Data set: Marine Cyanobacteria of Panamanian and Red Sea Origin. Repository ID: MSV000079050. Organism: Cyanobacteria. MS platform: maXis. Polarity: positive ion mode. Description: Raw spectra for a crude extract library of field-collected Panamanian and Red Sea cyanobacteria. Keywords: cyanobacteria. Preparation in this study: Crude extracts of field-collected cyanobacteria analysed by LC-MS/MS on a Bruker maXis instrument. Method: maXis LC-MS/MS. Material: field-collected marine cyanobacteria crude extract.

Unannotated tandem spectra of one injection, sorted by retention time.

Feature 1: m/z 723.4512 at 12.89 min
peak 187.0768 108
peak 223.0998 175
peak 231.0802 118
peak 233.0813 117
peak 250.1383 108
peak 250.1603 125
peak 251.0891 333
peak 252.0997 121
peak 269.1024 593
peak 308.1492 179
peak 326.1567 111
peak 348.1412 189
peak 381.2245 204
peak 513.2511 999
peak 514.2525 302
peak 515.2555 148
peak 721.4990 282
peak 723.4425 704

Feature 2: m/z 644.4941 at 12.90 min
peak 185.0829 177
peak 193.0485 310
peak 195.0727 151
peak 211.0614 575
peak 213.0772 160
peak 231.0882 153
peak 303.1513 224
peak 341.1998 180
peak 363.1735 234
peak 390.2483 207
peak 391.2790 281
peak 423.2020 337
peak 424.1993 344
peak 425.2212 188
peak 475.3048 209
peak 535.3232 999
peak 536.3292 307
peak 644.4872 307

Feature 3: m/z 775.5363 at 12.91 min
peak 120.9909 25
peak 335.2331 24
peak 497.3034 27
peak 533.2728 48
peak 549.1815 23
peak 551.2775 85
peak 552.2812 36
peak 570.5486 36
peak 575.4434 26
peak 589.3173 24
peak 607.3336 24
peak 645.3962 50
peak 646.3970 30
peak 663.4087 180
peak 664.4076 141
peak 665.4090 30
peak 773.5365 30
peak 775.5334 999

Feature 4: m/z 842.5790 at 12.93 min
peak 254.1539 61
peak 282.1504 62
peak 300.1592 172
peak 310.1481 52
peak 318.1675 180
peak 328.1559 84
peak 346.1663 330
peak 347.1678 75
peak 364.1764 136
peak 670.4240 82
peak 671.4339 90
peak 722.5280 76
peak 775.5300 53
peak 782.5526 133
peak 783.5593 99
peak 784.5701 50
peak 839.6136 58
peak 842.5764 999

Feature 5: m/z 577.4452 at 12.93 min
peak 133.1015 51
peak 199.1165 49
peak 234.1628 66
peak 251.1709 45
peak 253.1432 36
peak 295.1890 135
peak 296.1978 59
peak 315.2036 59
peak 404.2852 52
peak 516.4006 35
peak 535.4044 50
peak 536.4019 64
peak 574.4139 36
peak 574.4837 36
peak 575.3628 59
peak 575.4283 140
peak 575.4961 59
peak 577.4448 999

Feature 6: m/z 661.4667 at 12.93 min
peak 197.0787 91
peak 207.0651 107
peak 223.0934 94
peak 225.0773 157
peak 251.0932 83
peak 291.1965 88
peak 308.1472 79
peak 377.1901 87
peak 437.2179 75
peak 463.2778 69
peak 477.3317 86
peak 546.3814 64
peak 549.3413 109
peak 550.3319 73
peak 601.4444 140
peak 658.5026 162
peak 659.4983 175
peak 661.4650 999

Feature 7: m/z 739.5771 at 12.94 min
peak 216.1383 224
peak 244.1289 336
peak 251.0909 328
peak 262.1429 236
peak 269.1013 267
peak 306.1366 255
peak 308.1497 999
peak 311.1087 247
peak 381.2234 240
peak 400.2510 257
peak 518.2738 376
peak 551.4103 217
peak 572.3903 610
peak 630.3983 600
peak 632.4167 550
peak 682.5107 257
peak 684.5162 820
peak 737.5310 338

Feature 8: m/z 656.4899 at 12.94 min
peak 179.0695 196
peak 225.0774 480
peak 226.0788 136
peak 411.3227 185
peak 419.1981 172
peak 426.1397 129
peak 429.3233 132
peak 432.2414 116
peak 446.3288 116
peak 467.3336 227
peak 477.3181 216
peak 478.3062 156
peak 544.3607 395
peak 545.3666 299
peak 546.3705 165
peak 549.3422 192
peak 653.5599 154
peak 656.4890 999

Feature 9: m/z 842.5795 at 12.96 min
peak 254.1548 36
peak 272.1653 46
peak 282.1483 50
peak 300.1599 116
peak 318.1702 146
peak 328.1563 65
peak 346.1655 290
peak 347.1678 72
peak 364.1763 92
peak 365.1804 33
peak 587.3602 39
peak 610.4095 55
peak 670.4291 66
peak 722.5353 39
peak 730.4473 75
peak 782.5522 136
peak 783.5596 124
peak 842.5761 999

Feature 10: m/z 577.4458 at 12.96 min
peak 235.1704 49
peak 237.1513 47
peak 295.1868 167
peak 325.2166 75
peak 463.3122 28
peak 535.4084 46
peak 574.4202 55
peak 575.3746 97
peak 575.4197 220
peak 577.4449 999

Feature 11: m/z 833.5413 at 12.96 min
peak 249.1124 170
peak 259.0985 237
peak 277.1093 519
peak 278.1081 184
peak 295.1182 707
peak 296.1223 151
peak 307.1634 124
peak 318.1671 124
peak 334.1631 267
peak 337.1274 140
peak 346.1663 289
peak 364.1797 125
peak 659.4341 132
peak 770.5483 127
peak 829.5896 210
peak 830.5758 691
peak 831.5838 434
peak 833.5417 999

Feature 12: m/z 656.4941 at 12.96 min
peak 133.0617 86
peak 151.0743 120
peak 179.0708 276
peak 189.0613 133
peak 197.0822 270
peak 207.0673 267
peak 225.0767 999
peak 265.0657 88
peak 377.1943 167
peak 432.2288 128
peak 437.2156 250
peak 467.3338 191
peak 468.3372 191
peak 489.3192 189
peak 544.3568 92
peak 549.3395 962
peak 550.3820 88
peak 656.4882 457

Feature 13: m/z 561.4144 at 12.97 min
peak 225.0384 57
peak 337.1606 69
peak 449.2940 132
peak 450.2875 51
peak 558.5177 89
peak 558.7541 66
peak 559.3780 199
peak 559.5377 97
peak 561.4125 999

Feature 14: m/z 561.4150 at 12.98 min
peak 449.2909 58
peak 450.2734 65
peak 558.4876 80
peak 559.3860 172
peak 559.5120 120
peak 561.4091 999

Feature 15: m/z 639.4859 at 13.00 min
peak 133.0675 52
peak 151.0764 162
peak 161.0593 93
peak 175.0402 71
peak 179.0711 152
peak 180.0697 58
peak 189.0560 135
peak 197.0818 144
peak 207.0650 232
peak 218.1221 69
peak 225.0756 999
peak 226.0792 142
peak 227.0829 44
peak 243.0874 144
peak 264.1206 90
peak 355.2133 214
peak 467.3377 378
peak 468.3409 178

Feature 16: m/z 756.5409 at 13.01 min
peak 118.1238 42
peak 122.0964 90
peak 146.1212 48
peak 274.1633 56
peak 293.2071 42
peak 302.1606 35
peak 313.2697 57
peak 318.1704 54
peak 320.1550 108
peak 532.3035 44
peak 647.4933 42
peak 696.5112 88
peak 697.5168 38
peak 752.5766 62
peak 753.5747 60
peak 754.4943 61
peak 754.5677 80
peak 756.5375 999

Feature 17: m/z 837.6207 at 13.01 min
peak 254.1534 135
peak 255.1405 153
peak 272.1659 147
peak 291.1622 114
peak 300.1597 476
peak 318.1728 255
peak 328.1524 109
peak 346.1668 999
peak 347.1672 160
peak 364.1733 396
peak 610.4078 151
peak 670.4319 327
peak 723.5313 104
peak 730.4533 136
peak 782.5527 554
peak 783.5545 274
peak 834.5424 209
peak 835.5499 115

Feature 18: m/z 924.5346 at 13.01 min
peak 569.2772 62
peak 584.2133 118
peak 593.2083 74
peak 611.2120 76
peak 625.2219 302
peak 626.2273 139
peak 627.2191 223
peak 642.2236 111
peak 643.2284 343
peak 644.2302 132
peak 645.2316 124
peak 646.2404 97
peak 869.6033 100
peak 921.5261 472
peak 922.0101 999
peak 922.5355 293
peak 923.0117 290
peak 924.5277 266

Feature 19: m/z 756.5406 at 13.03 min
peak 122.0981 31
peak 228.1364 45
peak 256.1341 73
peak 274.1447 48
peak 292.1554 33
peak 302.1432 52
peak 317.1750 48
peak 318.1782 42
peak 320.1496 354
peak 321.1531 90
peak 472.2643 60
peak 584.3937 104
peak 585.3932 53
peak 644.4090 78
peak 645.4137 41
peak 696.5183 84
peak 697.5240 54
peak 756.5388 999

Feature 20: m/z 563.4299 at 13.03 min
peak 339.1776 105
peak 451.3045 64
peak 560.3928 81
peak 561.4007 193
peak 563.4265 999

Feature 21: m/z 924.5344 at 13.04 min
peak 583.2138 143
peak 584.2032 150
peak 593.1907 115
peak 625.2236 320
peak 626.2277 141
peak 627.2135 271
peak 628.2259 141
peak 642.2232 124
peak 643.2279 466
peak 644.2311 227
peak 645.2275 180
peak 646.2391 114
peak 756.5214 116
peak 921.5311 532
peak 922.0106 999
peak 922.5306 404
peak 923.0106 320
peak 924.5314 346

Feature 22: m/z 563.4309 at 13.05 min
peak 275.1950 74
peak 339.1664 55
peak 451.2996 125
peak 548.4934 58
peak 561.4006 194
peak 563.4256 999

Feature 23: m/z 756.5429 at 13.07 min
peak 246.1505 37
peak 256.1343 50
peak 274.1453 50
peak 275.1453 20
peak 292.1541 33
peak 302.1393 52
peak 317.1711 26
peak 320.1510 297
peak 321.1529 55
peak 472.2648 62
peak 501.3181 20
peak 584.3916 126
peak 585.3972 44
peak 644.4123 89
peak 645.4144 40
peak 696.5170 148
peak 697.5225 49
peak 756.5395 999

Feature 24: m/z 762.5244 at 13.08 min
peak 219.0991 180
peak 225.0941 166
peak 228.1329 163
peak 247.0963 143
peak 265.1089 305
peak 266.1135 134
peak 320.1459 165
peak 322.1546 131
peak 529.3540 126
peak 530.3646 135
peak 586.3949 123
peak 587.4003 115
peak 700.5262 118
peak 701.4929 115
peak 758.5428 999
peak 759.5455 571
peak 760.5467 335
peak 762.5219 798

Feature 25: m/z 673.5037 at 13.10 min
peak 111.1120 58
peak 177.0916 47
peak 274.1468 43
peak 320.1514 94
peak 533.4200 52
peak 670.4312 77
peak 670.4913 97
peak 671.4221 40
peak 671.5179 79
peak 673.5028 999

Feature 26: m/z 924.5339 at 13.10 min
peak 372.1833 132
peak 537.1929 115
peak 565.2017 125
peak 583.2089 210
peak 584.2145 134
peak 585.2122 152
peak 625.2188 308
peak 626.2250 209
peak 627.2173 332
peak 642.2211 152
peak 643.2327 677
peak 644.2305 355
peak 645.2330 278
peak 921.5311 744
peak 922.0063 999
peak 922.5338 540
peak 923.0073 188
peak 924.5383 180

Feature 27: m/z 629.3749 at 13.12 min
peak 111.1141 70
peak 397.2944 48
peak 627.4160 52
peak 627.5019 70
peak 627.5585 68
peak 629.3729 999

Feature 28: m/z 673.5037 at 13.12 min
peak 137.1006 57
peak 177.0865 220
peak 193.1209 81
peak 194.1193 64
peak 310.2434 59
peak 320.1500 68
peak 328.2182 58
peak 337.2317 127
peak 409.2916 82
peak 425.3172 79
peak 497.3793 102
peak 555.4608 62
peak 608.5434 64
peak 617.4706 57
peak 629.3699 448
peak 630.3738 225
peak 631.3785 79
peak 673.5042 999

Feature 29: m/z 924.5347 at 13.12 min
peak 583.2084 137
peak 584.2101 75
peak 585.2021 114
peak 593.1944 66
peak 625.2210 438
peak 626.2272 212
peak 627.2156 157
peak 642.2224 97
peak 643.2313 644
peak 644.2335 242
peak 645.2318 203
peak 646.2287 65
peak 756.5433 86
peak 921.5279 551
peak 922.0063 999
peak 922.5334 322
peak 923.0147 256
peak 924.5255 169

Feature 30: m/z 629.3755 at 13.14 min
peak 96.9962 57
peak 146.1171 48
peak 157.1212 45
peak 216.1412 73
peak 273.1830 55
peak 326.1887 41
peak 374.2358 56
peak 387.2495 50
peak 439.1872 56
peak 520.3468 39
peak 521.3493 43
peak 609.3899 52
peak 626.2951 38
peak 626.4662 37
peak 627.3865 46
peak 627.4414 44
peak 629.3734 999
